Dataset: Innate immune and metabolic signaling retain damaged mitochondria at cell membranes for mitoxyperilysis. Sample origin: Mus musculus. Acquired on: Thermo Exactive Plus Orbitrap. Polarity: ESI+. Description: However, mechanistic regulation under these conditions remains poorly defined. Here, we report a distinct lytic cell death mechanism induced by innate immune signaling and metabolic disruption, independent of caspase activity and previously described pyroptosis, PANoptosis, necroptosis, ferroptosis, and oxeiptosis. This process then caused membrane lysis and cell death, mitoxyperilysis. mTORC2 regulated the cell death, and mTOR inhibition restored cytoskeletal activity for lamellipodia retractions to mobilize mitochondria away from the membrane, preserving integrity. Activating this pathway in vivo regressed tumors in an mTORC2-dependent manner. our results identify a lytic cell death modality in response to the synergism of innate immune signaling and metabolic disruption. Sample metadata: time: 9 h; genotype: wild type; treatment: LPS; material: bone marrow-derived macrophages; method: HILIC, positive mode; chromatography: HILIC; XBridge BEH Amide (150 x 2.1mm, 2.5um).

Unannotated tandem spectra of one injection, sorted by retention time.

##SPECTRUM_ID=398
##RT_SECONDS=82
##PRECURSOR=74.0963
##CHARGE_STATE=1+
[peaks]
74.0964=100
$$$$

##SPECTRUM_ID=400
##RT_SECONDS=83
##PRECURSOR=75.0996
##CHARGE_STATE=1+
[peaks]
75.0998=100
$$$$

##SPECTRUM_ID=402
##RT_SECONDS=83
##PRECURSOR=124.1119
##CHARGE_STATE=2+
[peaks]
124.1121=100
81.0698=13
96.0807=8
79.0542=7
83.0603=5
122.0964=4
95.0729=4
82.0651=3
55.0545=3
68.0495=3
$$$$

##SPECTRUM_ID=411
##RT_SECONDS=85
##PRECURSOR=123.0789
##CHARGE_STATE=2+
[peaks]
82.0525=100
123.0790=6
$$$$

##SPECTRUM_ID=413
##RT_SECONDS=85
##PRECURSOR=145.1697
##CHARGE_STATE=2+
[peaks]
100.1120=100
121.9661=68
58.0654=55
145.1699=23
62.9292=9
72.0808=7
128.1433=5
101.1154=2
103.9555=2
89.0597=2
$$$$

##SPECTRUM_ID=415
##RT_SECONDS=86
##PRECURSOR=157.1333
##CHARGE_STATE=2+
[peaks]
113.1073=100
72.0808=37
86.0964=24
157.1335=19
70.0652=17
96.0807=12
100.1120=10
58.0654=7
88.0756=5
114.0913=3
$$$$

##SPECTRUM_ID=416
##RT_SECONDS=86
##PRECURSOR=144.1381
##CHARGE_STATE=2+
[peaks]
100.1120=100
72.0808=62
144.1382=52
58.0654=28
126.1277=7
81.0699=6
86.0964=3
98.0964=2
73.0840=2
73.0648=2
$$$$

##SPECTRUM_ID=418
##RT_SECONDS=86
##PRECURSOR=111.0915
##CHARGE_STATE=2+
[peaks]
111.0916=100
70.0651=14
94.0651=5
70.0400=2
83.0603=2
68.0495=1
69.0699=1
68.9972=1
55.0545=1
96.0807=1
$$$$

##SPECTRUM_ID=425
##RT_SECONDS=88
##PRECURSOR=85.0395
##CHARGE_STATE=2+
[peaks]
85.0396=100
85.0759=2
$$$$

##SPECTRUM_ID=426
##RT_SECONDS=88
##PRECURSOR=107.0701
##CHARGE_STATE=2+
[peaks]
66.0340=100
89.0597=26
79.0541=5
91.0542=5
107.0730=4
80.0494=3
63.0442=2
56.0498=2
109.0649=1
$$$$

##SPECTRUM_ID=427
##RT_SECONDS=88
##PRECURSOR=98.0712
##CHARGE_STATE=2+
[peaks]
98.0712=100
70.0652=83
81.0447=72
56.0498=59
81.0698=28
57.0450=23
54.0341=16
79.0542=15
55.0545=13
69.0574=11
$$$$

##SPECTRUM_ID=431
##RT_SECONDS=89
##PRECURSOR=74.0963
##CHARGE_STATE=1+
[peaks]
74.0964=100
74.0600=1
$$$$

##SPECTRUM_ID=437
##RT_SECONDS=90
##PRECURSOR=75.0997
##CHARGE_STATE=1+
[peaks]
75.0998=100
75.0553=1
$$$$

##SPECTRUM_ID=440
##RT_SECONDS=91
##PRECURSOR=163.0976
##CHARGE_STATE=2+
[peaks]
54.0342=100
81.0447=71
122.0712=65
163.0978=32
57.0702=19
89.0596=14
140.0819=6
55.0546=5
82.0525=4
123.0790=3
$$$$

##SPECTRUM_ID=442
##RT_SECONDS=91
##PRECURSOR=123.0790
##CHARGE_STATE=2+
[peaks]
82.0526=100
123.0794=6
$$$$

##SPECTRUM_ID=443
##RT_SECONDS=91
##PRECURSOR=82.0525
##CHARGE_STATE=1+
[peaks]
55.0375=100
82.0525=88
54.0342=16
50.0018=13
$$$$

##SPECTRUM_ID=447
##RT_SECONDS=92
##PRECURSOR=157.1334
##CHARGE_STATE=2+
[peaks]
113.1073=100
72.0808=30
157.1335=18
86.0964=18
70.0652=16
96.0807=12
100.1120=7
88.0757=6
58.0654=6
114.0913=3
$$$$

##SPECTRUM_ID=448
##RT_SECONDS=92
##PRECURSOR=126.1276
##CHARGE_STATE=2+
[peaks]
126.1277=100
56.0498=5
72.0808=5
84.0808=4
97.0886=4
70.0652=4
98.0964=3
109.0760=3
81.0699=3
55.0546=3
$$$$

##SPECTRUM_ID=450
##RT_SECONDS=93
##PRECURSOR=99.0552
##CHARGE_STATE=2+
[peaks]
99.0553=100
58.0290=39
72.0444=31
57.0450=22
71.0685=16
82.0480=14
56.0498=14
82.0732=10
70.0651=9
57.0531=9
$$$$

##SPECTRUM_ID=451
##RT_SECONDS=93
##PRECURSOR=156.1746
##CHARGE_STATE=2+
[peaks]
156.1747=100
58.0654=6
69.0699=2
113.1073=1
72.0807=1
139.0741=1
55.0545=1
114.0662=1
98.0474=1
$$$$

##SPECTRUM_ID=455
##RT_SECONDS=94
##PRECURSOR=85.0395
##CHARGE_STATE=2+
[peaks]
85.0396=100
68.0496=1
$$$$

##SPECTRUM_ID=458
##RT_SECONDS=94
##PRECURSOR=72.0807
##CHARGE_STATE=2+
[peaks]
72.0808=100
55.0545=2
55.0419=1
$$$$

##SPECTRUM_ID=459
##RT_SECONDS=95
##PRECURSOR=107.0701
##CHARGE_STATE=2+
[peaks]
66.0339=100
89.0596=24
91.0541=7
79.0541=6
63.0442=2
80.0494=2
56.0497=2
105.0698=1
$$$$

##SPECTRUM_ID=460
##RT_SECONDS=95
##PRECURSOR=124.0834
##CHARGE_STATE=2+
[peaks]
124.0869=100
83.0603=4
83.0560=1
81.0698=1
83.0238=1
82.0525=1
96.0808=1
$$$$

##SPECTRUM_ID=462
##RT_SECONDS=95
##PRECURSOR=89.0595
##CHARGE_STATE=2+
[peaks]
89.0596=100
72.0808=48
72.0444=27
71.0685=12
58.0289=6
94.9082=5
92.8824=5
65.4134=5
82.7924=5
72.8544=5
$$$$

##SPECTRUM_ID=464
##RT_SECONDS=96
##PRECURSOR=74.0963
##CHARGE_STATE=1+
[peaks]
74.0964=100
$$$$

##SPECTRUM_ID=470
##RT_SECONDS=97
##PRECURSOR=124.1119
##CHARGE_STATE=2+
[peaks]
124.1121=100
83.0603=74
83.0558=21
81.0698=17
82.0525=17
83.0239=15
73.8130=10
$$$$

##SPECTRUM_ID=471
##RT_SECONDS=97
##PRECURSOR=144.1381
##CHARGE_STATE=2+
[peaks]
100.1120=100
72.0808=72
144.1383=51
58.0654=27
126.1277=7
81.0698=5
86.0964=3
98.0964=2
73.0841=2
74.0964=2
$$$$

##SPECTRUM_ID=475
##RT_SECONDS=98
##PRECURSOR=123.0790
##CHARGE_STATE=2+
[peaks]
82.0525=100
123.0789=6
$$$$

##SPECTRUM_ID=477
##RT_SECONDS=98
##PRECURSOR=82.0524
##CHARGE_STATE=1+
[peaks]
82.0525=100
55.0375=84
54.0342=41
67.0291=9
50.0696=3
$$$$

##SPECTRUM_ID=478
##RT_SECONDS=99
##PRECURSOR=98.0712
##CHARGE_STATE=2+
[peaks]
98.0712=100
81.0447=70
70.0652=40
56.0498=29
57.0450=24
54.0341=16
81.0698=13
55.0545=7
79.0542=6
69.0574=6
$$$$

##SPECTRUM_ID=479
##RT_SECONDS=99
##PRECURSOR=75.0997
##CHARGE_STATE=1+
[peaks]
75.0998=100
75.0553=1
$$$$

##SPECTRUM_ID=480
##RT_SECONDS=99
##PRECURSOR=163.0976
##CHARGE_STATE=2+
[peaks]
54.0342=100
81.0447=68
122.0712=59
163.0977=30
57.0701=14
89.0597=13
55.0545=6
82.0525=5
140.0818=4
122.0474=3
$$$$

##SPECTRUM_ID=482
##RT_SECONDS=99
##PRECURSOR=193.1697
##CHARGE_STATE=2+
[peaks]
150.1277=100
152.1434=90
193.1699=45
148.1121=13
122.0964=9
108.0808=4
70.0651=3
69.9924=2
136.1122=2
72.0808=2
$$$$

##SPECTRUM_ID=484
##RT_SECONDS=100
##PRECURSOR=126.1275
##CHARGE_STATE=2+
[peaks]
126.1277=100
72.0808=5
56.0498=5
84.0807=4
97.0886=4
98.0964=3
55.0545=3
81.0698=3
70.0652=3
109.0760=2
$$$$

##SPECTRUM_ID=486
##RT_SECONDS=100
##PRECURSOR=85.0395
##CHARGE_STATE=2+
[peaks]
85.0396=100
85.0760=2
$$$$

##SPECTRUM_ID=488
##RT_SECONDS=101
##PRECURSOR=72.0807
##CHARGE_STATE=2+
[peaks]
72.0808=100
55.0545=1
57.0576=1
55.0420=1
$$$$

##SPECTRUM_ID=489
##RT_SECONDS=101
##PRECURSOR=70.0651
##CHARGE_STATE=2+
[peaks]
70.0652=100
68.0496=6
55.0420=5
53.0389=1
$$$$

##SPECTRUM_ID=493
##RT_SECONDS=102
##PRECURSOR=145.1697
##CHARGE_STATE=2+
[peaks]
100.1120=100
121.9661=72
58.0654=57
145.1700=23
62.9292=9
72.0808=8
128.1434=6
89.0597=4
101.1154=4
103.9555=4
$$$$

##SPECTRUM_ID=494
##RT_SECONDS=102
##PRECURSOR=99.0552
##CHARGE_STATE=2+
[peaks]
99.0553=100
58.0290=38
72.0444=27
57.0450=21
82.0480=18
56.0498=9
71.0686=7
58.0528=6
70.0652=6
58.0654=6
$$$$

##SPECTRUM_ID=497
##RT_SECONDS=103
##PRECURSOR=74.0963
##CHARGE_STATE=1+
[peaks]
74.0964=100
$$$$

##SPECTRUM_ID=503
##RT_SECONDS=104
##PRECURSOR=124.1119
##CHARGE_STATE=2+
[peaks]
83.0603=100
124.1121=71
83.0561=28
83.0239=17
82.0525=17
81.0698=11
73.8149=10
$$$$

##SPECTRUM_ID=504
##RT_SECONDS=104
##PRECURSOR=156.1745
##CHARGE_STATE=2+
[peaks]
156.1747=100
58.0654=5
69.0699=2
113.1073=1
72.0808=1
96.0808=1
55.0544=1
$$$$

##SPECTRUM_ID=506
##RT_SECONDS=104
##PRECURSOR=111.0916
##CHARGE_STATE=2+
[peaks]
111.0916=100
70.0652=13
94.0651=6
70.0400=2
83.0603=2
68.0496=2
69.0700=2
68.9972=1
55.0545=1
69.0448=1
$$$$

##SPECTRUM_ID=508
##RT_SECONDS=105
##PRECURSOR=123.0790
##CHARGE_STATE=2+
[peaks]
82.0525=100
123.0791=6
$$$$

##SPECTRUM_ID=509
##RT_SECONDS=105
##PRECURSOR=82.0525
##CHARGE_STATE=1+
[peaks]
82.0525=100
55.0375=68
54.0341=43
67.0292=9
74.9899=5
$$$$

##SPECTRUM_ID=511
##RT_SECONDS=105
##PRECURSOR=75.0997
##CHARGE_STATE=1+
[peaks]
75.0998=100
58.0290=1
$$$$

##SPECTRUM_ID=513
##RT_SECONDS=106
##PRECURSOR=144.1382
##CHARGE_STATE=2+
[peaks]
100.1120=100
72.0808=74
144.1383=51
58.0654=26
126.1277=6
81.0699=6
86.0964=2
73.0648=2
98.0964=2
101.1153=2
$$$$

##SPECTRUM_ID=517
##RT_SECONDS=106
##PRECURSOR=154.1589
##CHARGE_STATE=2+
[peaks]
154.1590=100
72.0808=58
58.0654=12
72.0444=10
112.1120=9
109.1012=2
69.0699=2
111.0916=2
113.0709=1
96.0806=1
$$$$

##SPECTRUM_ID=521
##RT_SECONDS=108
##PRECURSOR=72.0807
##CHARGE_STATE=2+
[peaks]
72.0808=100
55.0545=1
55.0419=1
$$$$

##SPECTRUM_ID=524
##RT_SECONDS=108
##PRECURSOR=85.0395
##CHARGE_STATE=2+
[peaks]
85.0396=100
68.0495=1
$$$$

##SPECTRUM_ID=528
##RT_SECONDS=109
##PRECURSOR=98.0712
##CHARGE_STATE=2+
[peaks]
98.0712=100
70.0652=98
56.0498=72
81.0447=66
81.0698=34
57.0450=24
79.0542=18
55.0545=16
54.0342=16
69.0574=14
$$$$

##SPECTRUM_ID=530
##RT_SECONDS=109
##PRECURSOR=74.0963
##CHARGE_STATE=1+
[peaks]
74.0964=100
$$$$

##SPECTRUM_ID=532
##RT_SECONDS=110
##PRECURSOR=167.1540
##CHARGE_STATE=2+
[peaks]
125.0821=100
167.1542=80
122.0964=39
150.1277=37
124.1120=27
96.0807=27
72.0808=10
70.0652=9
98.0964=9
125.1072=8
$$$$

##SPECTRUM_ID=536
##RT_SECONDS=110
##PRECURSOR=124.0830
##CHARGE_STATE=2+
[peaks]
124.0869=100
83.0603=5
83.0560=2
81.0698=1
83.0240=1
82.0526=1
96.0807=1
$$$$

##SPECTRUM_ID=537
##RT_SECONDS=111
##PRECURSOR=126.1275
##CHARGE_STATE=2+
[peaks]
126.1277=100
56.0498=5
72.0808=5
84.0808=4
97.0886=4
98.0964=3
55.0545=3
81.0699=3
70.0652=2
109.0760=2
$$$$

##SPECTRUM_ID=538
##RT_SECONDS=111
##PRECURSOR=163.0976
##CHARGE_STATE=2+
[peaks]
54.0342=100
81.0447=71
122.0713=65
163.0978=37
57.0702=17
89.0597=16
140.0819=7
55.0545=6
82.0525=4
136.0869=4
$$$$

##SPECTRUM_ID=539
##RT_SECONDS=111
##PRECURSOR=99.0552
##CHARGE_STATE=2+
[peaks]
99.0552=100
58.0290=37
72.0444=25
57.0450=21
82.0480=19
56.0498=14
71.0685=14
58.0528=9
57.0531=8
70.0652=7
$$$$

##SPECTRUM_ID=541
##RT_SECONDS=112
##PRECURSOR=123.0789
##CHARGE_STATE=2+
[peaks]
82.0525=100
123.0790=5
$$$$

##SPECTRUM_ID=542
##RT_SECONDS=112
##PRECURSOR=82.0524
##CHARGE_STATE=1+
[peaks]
82.0525=100
55.0375=66
54.0341=23
63.0914=8
$$$$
